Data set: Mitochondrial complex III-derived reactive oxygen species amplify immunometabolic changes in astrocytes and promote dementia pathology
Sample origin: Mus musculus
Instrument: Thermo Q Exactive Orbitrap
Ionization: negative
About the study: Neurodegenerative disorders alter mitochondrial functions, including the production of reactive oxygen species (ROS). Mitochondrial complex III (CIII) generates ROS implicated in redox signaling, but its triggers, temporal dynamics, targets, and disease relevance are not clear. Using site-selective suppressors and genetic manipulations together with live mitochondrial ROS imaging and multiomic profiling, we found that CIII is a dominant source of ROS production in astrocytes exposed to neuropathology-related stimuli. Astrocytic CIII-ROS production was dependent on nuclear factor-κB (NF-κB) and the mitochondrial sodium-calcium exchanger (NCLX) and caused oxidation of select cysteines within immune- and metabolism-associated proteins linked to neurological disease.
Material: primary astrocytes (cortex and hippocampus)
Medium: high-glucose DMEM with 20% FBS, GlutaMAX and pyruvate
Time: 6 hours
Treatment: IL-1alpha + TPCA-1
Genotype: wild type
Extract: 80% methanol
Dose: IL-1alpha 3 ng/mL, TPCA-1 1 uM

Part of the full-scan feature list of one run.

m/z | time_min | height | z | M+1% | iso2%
334.026 | 11.56 | 4.7e4 | - | - | -
511.108 | 11.56 | 4.2e4 | - | - | -
469.097 | 11.56 | 3.8e4 | - | - | -
182.043 | 11.58 | 4.1e5 | - | - | -
144.066 | 11.58 | 2.1e5 | - | - | -
343.112 | 11.58 | 1.9e5 | - | - | -
218.020 | 11.58 | 1.2e5 | - | - | -
343.099 | 11.58 | 1.1e5 | - | - | -
161.058 | 11.58 | 9.9e4 | - | - | -
547.120 | 11.58 | 6.6e4 | - | - | -
275.088 | 11.58 | 6.0e4 | - | - | -
220.017 | 11.58 | 4.9e4 | - | - | -
489.113 | 11.58 | 4.3e4 | - | - | -
321.087 | 11.58 | 4.1e4 | - | - | -
264.035 | 11.58 | 3.9e4 | - | - | -
231.023 | 11.58 | 3.8e4 | - | - | -
248.023 | 11.58 | 3.5e4 | - | - | -
241.976 | 11.58 | 3.3e4 | - | - | -
272.054 | 11.60 | 3.8e5 | - | - | -
301.065 | 11.60 | 3.7e5 | - | - | -
132.024 | 11.60 | 2.9e5 | - | - | -
280.020 | 11.60 | 2.0e5 | - | - | -
87.020 | 11.60 | 1.5e5 | - | - | -
259.986 | 11.60 | 1.3e5 | - | - | -
365.093 | 11.60 | 1.1e5 | - | - | -
259.057 | 11.60 | 9.8e4 | - | - | -
365.081 | 11.60 | 9.3e4 | - | - | -
156.001 | 11.60 | 8.8e4 | - | - | -
302.099 | 11.60 | 8.7e4 | - | - | -
131.989 | 11.60 | 6.9e4 | - | - | -
127.003 | 11.60 | 6.8e4 | - | - | -
441.078 | 11.60 | 6.4e4 | - | - | -
302.002 | 11.60 | 5.2e4 | - | - | -
215.996 | 11.60 | 4.8e4 | - | - | -
115.023 | 11.60 | 3.8e4 | - | - | -
135.050 | 11.60 | 3.4e4 | - | - | -
416.140 | 11.60 | 3.4e4 | - | - | -
132.023 | 11.62 | 1.4e5 | - | - | -
267.072 | 11.62 | 1.3e5 | - | - | -
294.036 | 11.62 | 7.2e4 | - | - | -
269.089 | 11.62 | 4.4e4 | - | - | -
316.017 | 11.62 | 4.1e4 | - | - | -
338.066 | 11.62 | 3.6e4 | - | - | -
402.124 | 11.62 | 3.5e4 | - | - | -
132.025 | 11.64 | 3.8e5 | - | - | -
132.070 | 11.64 | 1.1e5 | - | - | -
294.083 | 11.64 | 8.0e4 | - | - | -
286.104 | 11.64 | 7.6e4 | - | - | -
383.972 | 11.64 | 7.2e4 | - | - | -
440.050 | 11.64 | 6.3e4 | - | - | -
202.029 | 11.64 | 5.4e4 | - | - | -
420.034 | 11.64 | 4.9e4 | - | - | -
461.097 | 11.64 | 4.7e4 | - | - | -
123.028 | 11.64 | 4.6e4 | - | - | -
387.075 | 11.64 | 4.4e4 | - | - | -
236.004 | 11.64 | 4.3e4 | - | - | -
483.078 | 11.64 | 4.3e4 | - | - | -
323.047 | 11.64 | 4.2e4 | - | - | -
189.040 | 11.64 | 3.4e4 | - | - | -
301.052 | 11.66 | 1.2e5 | - | - | -
115.921 | 11.66 | 5.7e4 | - | - | -
315.096 | 11.66 | 4.9e4 | - | - | -
427.060 | 11.66 | 4.5e4 | - | - | -
302.068 | 11.66 | 4.5e4 | - | - | -
208.962 | 11.66 | 4.3e4 | - | - | -
866.350 | 11.66 | 4.3e4 | 2 | 95 | -
435.026 | 11.66 | 4.2e4 | - | - | -
323.034 | 11.66 | 4.1e4 | - | - | -
265.992 | 11.66 | 4.1e4 | - | - | -
78.959 | 11.68 | 3.2e5 | - | - | -
266.004 | 11.68 | 2.9e5 | - | - | -
266.940 | 11.68 | 2.4e5 | - | - | -
251.989 | 11.68 | 2.1e5 | - | - | -
287.037 | 11.68 | 1.5e5 | - | - | -
231.955 | 11.68 | 1.1e5 | - | - | -
217.007 | 11.68 | 6.2e4 | - | - | -
215.067 | 11.68 | 5.5e4 | - | - | -
399.029 | 11.68 | 4.9e4 | - | - | -
418.068 | 11.68 | 4.5e4 | - | - | -
235.953 | 11.68 | 4.5e4 | - | - | -
87.045 | 11.68 | 4.1e4 | - | - | -
271.105 | 11.68 | 4.0e4 | - | - | -
530.172 | 11.68 | 3.7e4 | - | - | -
178.051 | 11.68 | 3.6e4 | - | - | -
137.003 | 11.68 | 3.4e4 | - | - | -
116.043 | 11.68 | 3.4e4 | - | - | -
210.910 | 11.70 | 1.2e5 | - | - | -
272.883 | 11.70 | 1.1e5 | - | - | -
143.054 | 11.70 | 8.5e4 | - | - | -
230.007 | 11.70 | 7.9e4 | - | - | -
143.976 | 11.70 | 7.9e4 | - | - | -
309.031 | 11.70 | 5.8e4 | - | - | -
309.018 | 11.70 | 5.1e4 | - | - | -
129.030 | 11.70 | 4.8e4 | - | - | -
303.023 | 11.70 | 4.6e4 | - | - | -
222.978 | 11.70 | 4.2e4 | - | - | -
274.104 | 11.72 | 3.4e5 | - | - | -
214.021 | 11.72 | 2.1e5 | - | - | -
99.006 | 11.72 | 1.7e5 | - | - | -
189.989 | 11.72 | 1.6e5 | - | - | -
